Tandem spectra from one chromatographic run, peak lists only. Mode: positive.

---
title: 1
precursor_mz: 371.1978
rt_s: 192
mz: [371.194,369.222,368.725,349.180,208.096,252.129,360.199,191.145,133.082,296.151,274.173,230.120,99.042,123.050,253.138,219.121,267.024,283.173,349.685,274.141,360.711,176.045,211.159,105.066,155.073,242.091,340.115,149.127]
intensity: [100,64,42,41,41,38,37,36,34,28,27,26,25,25,25,25,25,25,25,24,24,22,22,22,22,22,22,21]

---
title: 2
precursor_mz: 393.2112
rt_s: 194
mz: [393.206,382.720,274.146,382.222,391.163,391.192,252.127,370.175,391.234,230.116,318.160,149.023,370.692,383.245,307.180,363.197,296.154,329.179,347.166,308.183,349.203,208.099,186.085,371.205,390.728,218.105,219.124,119.089]
intensity: [100,47,37,32,20,18,18,18,18,16,16,16,14,13,12,12,11,11,11,11,11,11,10,10,10,10,10,10]

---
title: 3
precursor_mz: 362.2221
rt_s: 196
mz: [177.113,199.122,221.137,362.226,133.084,155.100,243.159,340.229,104.069,230.150,143.175,265.173,186.110,102.066,199.078,360.201,261.138,283.177,178.118,344.101,307.076,259.969,250.082,293.145,301.079,301.111,197.103,287.145]
intensity: [100,63,60,56,40,38,35,29,28,27,25,25,24,23,23,23,22,22,22,22,21,20,20,20,20,20,19,19]

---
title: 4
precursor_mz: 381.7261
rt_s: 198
mz: [373.212,362.218,373.717,133.083,318.177,286.249,293.149,240.119,177.110,125.074,139.057,217.105,285.159,347.050,374.223,371.382,232.127,276.148,166.087,265.145,120.084,221.141,329.710,339.227,361.179,363.247,269.132,379.162]
intensity: [100,68,54,43,42,41,40,40,38,37,37,36,36,36,36,36,34,34,33,33,33,33,33,33,33,32,31,31]

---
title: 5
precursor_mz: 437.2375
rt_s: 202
mz: [437.234,133.087,434.761,426.245,296.149,435.252,393.215,426.745,435.279,144.081,359.709,137.097,423.256,230.114,285.155,393.674,406.740,197.061,221.133,245.129,425.757,434.951,240.125,359.150,404.233,427.751,222.944,416.227]
intensity: [100,43,42,40,33,28,25,21,20,19,18,17,17,17,16,16,16,16,16,16,16,16,15,15,15,15,15,15]

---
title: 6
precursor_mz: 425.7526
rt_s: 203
mz: [417.237,425.748,417.743,415.223,414.758,188.101,133.083,265.165,423.275,254.140,418.245,423.228,415.260,298.165,417.048,168.101,201.014,297.128,286.721,305.165,347.154,364.215,404.180,285.156,195.085,232.125,409.245,274.052]
intensity: [100,54,38,23,20,20,19,18,18,17,16,14,13,13,12,12,12,12,12,12,12,12,12,11,11,11,11,11]

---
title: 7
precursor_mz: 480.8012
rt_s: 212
mz: [480.797,459.226,472.292,243.154,177.113,254.133,439.257,133.084,221.139,294.694,232.130,133.109,164.991,113.063,210.124,277.151,124.081,465.541,450.249,465.227,472.777,473.299,243.024,464.897,479.237,311.693,328.090,461.274]
intensity: [100,37,37,25,24,24,22,20,20,17,16,16,16,15,15,15,14,14,14,14,14,14,14,14,14,13,13,13]

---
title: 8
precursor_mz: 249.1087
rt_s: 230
mz: [249.112,211.057,165.068,158.997,133.098,157.127,176.959,212.172,134.999,151.011,195.244,147.119,143.027,190.944,144.997,209.007,134.098,149.117]
intensity: [100,56,46,45,44,37,35,34,34,33,33,30,29,28,19,15,12,5]

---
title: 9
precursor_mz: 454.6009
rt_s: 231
mz: [177.110,222.141,447.934,199.125,221.137,317.975,452.267,421.240,133.083,191.789,243.146,155.099,265.169,241.138,438.237,124.081,166.082,188.104,210.117,447.252,254.137,319.158,452.924,452.960,175.095,212.021,337.211,151.036]
intensity: [100,97,95,94,82,71,66,65,64,64,62,61,61,60,60,58,58,58,58,58,57,57,57,53,52,52,52,51]

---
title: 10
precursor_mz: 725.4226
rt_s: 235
mz: [339.184,722.928,446.764,633.162,721.211,144.083,627.806,365.150,722.067,373.218,467.122,723.456,561.794,491.166,547.220,309.190,501.095,681.877,712.287,254.146,391.132,509.092,709.576,357.132,447.020,232.132,205.104,604.388]
intensity: [100,79,60,54,54,53,52,51,51,50,50,50,49,48,48,47,47,46,46,45,45,45,45,44,43,41,40,40]

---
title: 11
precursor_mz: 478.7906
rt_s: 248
mz: [133.085,124.079,265.166,221.137,177.111,243.148,199.130,251.128,419.255,240.107,304.164,477.247,146.093,309.186,353.269,257.810,95.046,387.233,190.123,166.095,210.112,467.053,473.755,87.048,473.003,298.168,363.220,280.171]
intensity: [100,85,83,74,68,67,62,61,49,44,43,43,42,40,39,39,38,38,37,36,36,36,36,36,36,34,34,34]

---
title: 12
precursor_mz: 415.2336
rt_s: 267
mz: [415.231,413.267,286.104,167.158,413.345,133.087,135.082,138.902,386.118,210.113,397.216,189.158,393.213,133.070,227.125,239.121,371.232,215.133,221.108,309.361,384.969,287.162,399.150,153.048,236.060,331.143,413.681,198.135]
intensity: [100,48,31,29,29,28,27,26,26,25,25,24,23,22,22,22,22,21,20,20,20,20,20,19,18,17,16,13]

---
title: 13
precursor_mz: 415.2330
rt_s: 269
mz: [415.230,227.126,413.263,165.052,163.034,192.070,413.333,167.941,412.359,232.973,237.143,398.232,238.079,358.144,207.063,269.158,397.141,396.309,105.070,303.124,397.772,191.076,167.068,221.155,225.223,397.216,171.100,228.128]
intensity: [100,28,24,21,19,17,16,16,15,15,15,15,14,14,14,14,14,14,13,13,13,13,12,12,12,12,12,12]

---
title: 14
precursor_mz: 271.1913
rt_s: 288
mz: [271.189,117.065,219.200,135.015,140.105,109.067,177.166,122.100,76.033,167.071,161.042]
intensity: [100,54,46,45,44,42,42,39,36,34,15]

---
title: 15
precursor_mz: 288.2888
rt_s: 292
mz: [288.289,273.212,286.285,165.998,171.121,219.103,207.166,228.929,241.231,272.267,85.021,156.066,188.130,194.003,202.997,106.091,125.868,253.132,240.224,168.977,245.081,249.117,144.105,271.275,159.963,221.084,229.125,238.107]
intensity: [100,8,8,5,5,5,5,5,5,5,5,5,5,5,5,5,5,4,4,4,4,4,4,4,4,4,4,3]

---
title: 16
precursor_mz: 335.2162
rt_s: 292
mz: [335.219,304.129,300.955,312.182,151.114,299.207,318.078,227.060,302.182,333.201,198.180,130.998,317.209,248.948,287.129,298.004,169.122,242.029,266.079,299.076,212.044,333.141,333.167,235.895,301.028,295.190,321.209]
intensity: [100,29,23,20,19,18,18,17,17,16,16,15,15,14,14,14,14,14,13,13,11,10,10,10,9,8,2]

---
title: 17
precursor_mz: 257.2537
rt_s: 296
mz: [255.153,174.987,240.129,255.120,87.882,239.207,195.133,215.127,105.052,214.940,113.103,199.853,168.985,210.088]
intensity: [100,67,66,66,58,58,56,56,51,51,48,42,41,7]

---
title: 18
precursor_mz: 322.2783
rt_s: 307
mz: [322.279,304.755,313.764,259.744,282.758,305.259,243.219,301.117,262.217,304.098,183.071,174.030,256.891,277.260,246.226,277.764,305.752,314.760,190.930,279.235,282.945,264.934,314.694,320.218,181.049,317.886,256.069,283.257]
intensity: [100,69,42,38,38,38,35,33,32,31,29,28,28,28,27,27,27,23,22,21,21,17,17,17,16,15,14,14]

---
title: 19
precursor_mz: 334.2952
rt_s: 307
mz: [334.296,332.176,325.022,185.118,332.314,95.064,316.285,279.236,298.953,171.136,229.089,317.226,248.995,319.179,199.027,240.996,205.109,235.018,312.688,324.670,262.707,321.355,151.109,125.065]
intensity: [100,49,48,44,38,38,37,32,32,31,31,29,27,25,24,22,22,22,20,20,19,17,11,5]

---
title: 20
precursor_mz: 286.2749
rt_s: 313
mz: [268.263,268.164,233.085,269.261,166.064,212.016,219.071,279.761,165.129,109.001,242.243,144.098,225.142,266.261,265.761,226.048,270.263,243.247,267.197,109.065,116.100,266.114,274.098,277.048]
intensity: [100,34,29,29,25,25,25,25,24,23,23,22,22,22,21,19,18,18,18,17,17,17,12,8]

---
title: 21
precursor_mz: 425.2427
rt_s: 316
mz: [425.241,171.136,423.234,296.025,166.154,245.004,422.221,415.249,423.735,384.200,225.226,177.113,173.008,397.237,409.265,313.206,423.191,108.134,251.094,333.177,353.209,405.217,249.944,381.988,333.955,321.209,422.746]
intensity: [100,63,40,33,33,32,31,29,29,27,27,26,25,25,24,24,23,22,21,21,21,21,20,20,17,15,7]

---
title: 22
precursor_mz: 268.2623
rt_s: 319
mz: [268.260,266.154,162.130,249.146,160.120,167.977,248.750,222.193,250.253,141.122,109.109]
intensity: [100,63,36,29,28,23,22,20,16,14,14]

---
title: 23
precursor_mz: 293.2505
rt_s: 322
mz: [160.135,291.240,231.187,221.997,234.783,291.193,213.051,119.082,209.107,179.075,161.133,191.029,274.213,291.108,174.054]
intensity: [100,42,36,35,32,29,27,24,23,22,21,18,15,8,3]

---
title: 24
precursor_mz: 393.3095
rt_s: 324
mz: [393.308,149.021,357.231,346.927,391.679,388.374,314.658,335.297,377.280,349.936,78.028,255.926,391.325,168.029,150.039,167.029,391.199,268.278,205.101,374.788,390.805,247.872,378.263,321.291,227.777,291.247,140.940,288.945]
intensity: [100,23,17,17,16,16,15,14,14,14,13,13,13,13,12,12,12,11,11,11,11,10,10,9,8,7,7,6]

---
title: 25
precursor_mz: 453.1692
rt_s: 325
mz: [453.167,261.016,436.305,347.157,146.092,430.992,341.239,391.246,158.106,259.171,380.313,273.940,410.965,275.179,119.085,405.224,451.303,367.190,296.045,287.145,413.264,451.264,236.115,389.256,451.220,415.164,450.295,386.114]
intensity: [100,26,26,25,24,24,23,23,21,21,21,20,20,19,18,18,18,17,17,16,16,16,15,15,14,13,12,6]

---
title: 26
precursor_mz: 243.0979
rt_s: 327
mz: [241.144,239.044,201.183,225.109,140.914,208.161]
intensity: [100,88,85,83,69,37]

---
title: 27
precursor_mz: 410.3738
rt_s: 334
mz: [410.379,136.004,204.150,334.162,357.147,350.122,394.342,299.803,346.105,350.331,352.241,354.013,378.321,280.217,278.179,376.313,250.152,323.345,347.899,347.999,349.095,306.125,358.171,383.296,261.988]
intensity: [100,56,48,47,47,46,42,41,39,38,36,35,34,32,31,28,27,26,26,26,23,21,17,12,6]

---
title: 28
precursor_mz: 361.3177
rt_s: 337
mz: [132.101,322.165,350.230,201.158,334.095,179.011,361.314,317.155,103.933,202.153,217.146,184.139,258.943,255.231,77.897,224.927,131.899,343.232,245.069,246.195,289.071,125.127,253.179,357.105,137.921,289.104,343.252,131.000]
intensity: [100,63,62,61,60,59,59,57,54,50,49,48,43,42,39,39,38,35,34,34,34,33,29,29,28,28,28,26]

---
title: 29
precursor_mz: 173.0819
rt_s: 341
mz: [86.974,138.974,148.976,116.959,80.085,130.009,154.969,127.073,140.820]
intensity: [100,100,100,85,77,77,67,63,29]

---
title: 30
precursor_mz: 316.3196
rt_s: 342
mz: [316.321,149.055,314.308,125.136,285.250,129.067,249.014,206.208,135.005,211.100,253.249,298.942,106.085,225.751,288.171,172.103,215.086,297.296,105.034,229.891,298.316,269.264,277.880,281.164,146.976,123.112,187.108,263.233]
intensity: [100,10,4,4,4,4,4,4,4,4,4,4,3,3,3,3,3,3,3,3,3,3,3,3,3,3,3,3]

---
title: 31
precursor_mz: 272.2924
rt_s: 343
mz: [272.296,108.882,235.211,160.172,196.974,230.945,112.074,229.212,147.116,152.153,229.004,145.012,265.051,231.226,253.122,257.252,269.273]
intensity: [100,26,25,24,24,23,22,22,21,21,20,19,18,17,16,16,11]

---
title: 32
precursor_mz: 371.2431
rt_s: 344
mz: [371.243,311.136,251.958,152.072,179.105,243.055,255.264,250.977,104.006,127.112,269.269,313.357,255.234,124.130,313.167,317.141,227.795,171.100,153.092,348.166,268.261,204.878,312.129,316.312,236.920,80.089,143.077]
intensity: [100,43,32,31,29,29,29,28,27,27,27,27,26,24,24,24,22,22,21,20,18,14,14,12,9,3,3]

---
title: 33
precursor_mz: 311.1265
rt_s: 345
mz: [142.936,311.127,256.974,193.161,176.829,309.161,125.094,141.960,309.132,151.114,257.223,275.203,309.238,144.942,224.009,241.862,258.866,248.879,266.105,296.230,297.966]
intensity: [100,95,67,51,47,47,46,45,43,40,40,40,40,39,36,33,33,27,16,12,9]

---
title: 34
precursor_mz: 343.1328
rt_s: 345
mz: [300.171,243.114,122.072,297.087,341.263,244.011,125.926,277.154,301.170,255.229,282.280,324.283,180.110,343.133,105.857,218.220]
intensity: [100,61,59,56,55,52,49,46,45,38,35,34,27,24,12,12]

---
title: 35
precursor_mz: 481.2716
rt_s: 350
mz: [481.269,199.170,479.264,446.229,220.088,133.093,229.083,399.254,370.152,175.135,462.291,296.155,470.315,230.087,472.272,479.281,305.178,344.969,337.262,478.266,360.884,439.149,393.864,437.715,387.809,470.280,295.186,459.135]
intensity: [100,27,15,14,14,13,13,12,12,12,12,11,11,11,11,11,11,10,9,9,9,9,8,7,7,7,7,7]

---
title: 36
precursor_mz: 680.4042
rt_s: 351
mz: [680.396,678.385,677.407,200.098,437.237,677.027,468.779,670.698,243.151,488.084,639.588,255.932,678.607,225.961,561.888,85.012,648.933,660.318,421.309,438.236,657.350,666.376,340.196,473.310,151.101,380.799,427.150,677.916]
intensity: [100,24,22,21,19,19,18,18,17,17,17,16,16,15,15,14,14,14,13,13,13,13,13,13,13,13,13,13]

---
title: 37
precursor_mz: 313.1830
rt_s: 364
mz: [149.058,258.002,262.097,255.114,212.984,293.210,293.268,139.110,249.020,298.306,268.268,123.077,194.111,277.213,313.184,292.992,311.190,286.043,251.860,141.953,281.271]
intensity: [100,98,92,83,76,76,75,68,68,67,63,62,60,59,57,54,52,48,44,43,40]

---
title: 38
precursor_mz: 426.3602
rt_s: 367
mz: [426.357,357.156,340.111,408.239,424.329,139.078,307.263,109.098,227.081,322.306,101.060,296.069,313.139,105.017,386.873,252.727,403.224,265.761,424.239,131.005,371.175,379.906,277.005,393.157,282.915,356.151,384.177,384.239]
intensity: [100,24,20,19,19,19,18,17,15,15,15,15,14,13,13,13,13,13,12,12,12,12,11,11,11,11,11,9]

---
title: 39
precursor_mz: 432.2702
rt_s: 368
mz: [432.272,349.142,362.219,181.049,367.150,421.775,372.222,163.054,375.204,397.252,177.108,225.154,282.270,325.162,268.177,404.652,175.095,249.180,349.017,351.120,390.196,410.159,369.142,430.208,308.976,129.069,311.138,341.173]
intensity: [100,49,45,35,34,34,31,31,28,28,27,26,24,24,24,24,23,23,23,23,23,22,22,22,21,20,20,20]

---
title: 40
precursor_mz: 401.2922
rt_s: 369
mz: [401.287,296.287,351.651,278.053,382.389,399.296,262.778,120.077,221.135,166.092,195.967,283.270,399.358,399.126,359.145,399.166,296.350,316.854,365.241,378.255,322.165,326.229,114.008,299.166,383.393,257.923]
intensity: [100,28,22,21,21,21,20,19,18,18,17,16,16,15,15,15,14,13,13,13,12,12,10,10,8,7]

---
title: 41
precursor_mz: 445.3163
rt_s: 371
mz: [445.313,290.161,355.156,412.217,194.130,251.094,426.147,144.109,401.216,408.745,442.198,291.203,414.860,379.038,412.354,345.191,443.332,377.230,282.875,443.266,173.073,293.009,305.223,162.057,383.222,443.295,377.002,426.299]
intensity: [100,36,34,32,30,30,30,29,28,27,27,26,26,26,25,25,25,23,22,21,21,21,21,20,19,19,19,17]

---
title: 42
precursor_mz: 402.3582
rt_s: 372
mz: [402.357,283.263,154.929,246.842,107.966,342.748,382.361,157.089,311.177,121.104,350.957,211.063,369.222,191.188,266.059,384.684,284.264,400.153,94.061,104.055,341.956,342.236,332.948,243.052,151.136,255.792,303.117,342.177]
intensity: [100,34,6,6,6,5,5,5,5,5,5,5,5,5,4,4,4,4,4,4,4,4,4,4,4,3,3,3]

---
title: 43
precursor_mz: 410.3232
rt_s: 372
mz: [410.322,133.075,266.169,132.101,355.689,319.097,170.164,391.254,391.226,121.065,107.075,319.069,402.900,148.981,205.163,339.843,363.899,287.047,133.100,382.268,405.741,351.308]
intensity: [100,36,34,29,29,29,24,24,23,23,21,20,20,19,19,18,16,15,14,13,13,8]

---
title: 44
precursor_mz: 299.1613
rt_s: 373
mz: [258.262,192.095,209.153,127.148,203.221,282.280,283.269,97.067,257.247,230.866,245.082,245.222,257.916,180.987,250.980,297.245]
intensity: [100,97,87,85,84,65,63,58,58,55,53,52,50,48,42,27]

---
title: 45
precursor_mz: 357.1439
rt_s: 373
mz: [357.149,314.919,355.295,316.723,296.329,290.164,352.921,331.327,270.973,317.035,298.268,314.175,243.993,285.025,316.171,263.058,157.831,355.033,299.167,192.876,353.422,296.302,219.097,299.159]
intensity: [100,39,39,38,36,34,34,30,29,29,27,27,25,25,22,21,21,21,20,19,19,19,17,10]

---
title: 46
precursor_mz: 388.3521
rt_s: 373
mz: [283.256,209.018,243.999,359.188,343.411,213.155,385.301,159.061,269.240,284.088,325.966,150.112,357.120,377.145,319.161,369.272,136.078,386.255,298.959,345.218,377.230,218.000,132.101,344.197,149.019,368.240,382.451,342.184]
intensity: [100,94,80,77,70,69,69,66,66,66,62,61,59,59,56,55,53,53,48,48,47,45,44,41,39,38,33,31]

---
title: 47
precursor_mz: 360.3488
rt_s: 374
mz: [360.344,320.684,135.045,305.157,324.326,178.993,358.298,213.190,249.950,266.202,342.328,273.946,296.055,358.137,297.207,276.906,298.052,302.116,248.138,180.861]
intensity: [100,34,27,25,23,22,21,21,19,19,19,18,18,18,15,15,10,10,6,3]

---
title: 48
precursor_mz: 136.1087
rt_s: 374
mz: [136.108,134.067,134.119,109.055,117.046,121.089,120.077]
intensity: [100,90,59,47,47,41,40]

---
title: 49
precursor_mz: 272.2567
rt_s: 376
mz: [272.255,109.138,242.174,255.235,80.955,140.103,252.145,253.148,77.081,230.220,193.205,199.108,228.983,233.006,223.285,115.965,250.977,235.232,270.309,233.027,198.779]
intensity: [100,53,51,51,44,44,44,42,39,39,38,37,34,33,32,31,31,22,20,14,5]

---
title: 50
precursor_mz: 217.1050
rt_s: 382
mz: [217.104,164.082,205.135,120.905,178.097,206.210,203.079]
intensity: [100,12,12,10,6,6,4]

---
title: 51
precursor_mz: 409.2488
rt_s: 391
mz: [409.251,371.165,407.240,339.158,228.203,227.196,402.202,407.739,369.165,406.733,407.132,165.086,249.196,372.149,407.407,370.168,247.092,267.219,407.359,228.992,392.167,389.186,248.257,405.775,220.062,191.993,350.189,406.010]
intensity: [100,22,21,16,16,15,11,11,10,9,9,8,8,8,8,7,7,7,7,6,6,6,6,6,5,5,5,5]

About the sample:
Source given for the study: Homo sapiens
Acquired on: maXis
Preparation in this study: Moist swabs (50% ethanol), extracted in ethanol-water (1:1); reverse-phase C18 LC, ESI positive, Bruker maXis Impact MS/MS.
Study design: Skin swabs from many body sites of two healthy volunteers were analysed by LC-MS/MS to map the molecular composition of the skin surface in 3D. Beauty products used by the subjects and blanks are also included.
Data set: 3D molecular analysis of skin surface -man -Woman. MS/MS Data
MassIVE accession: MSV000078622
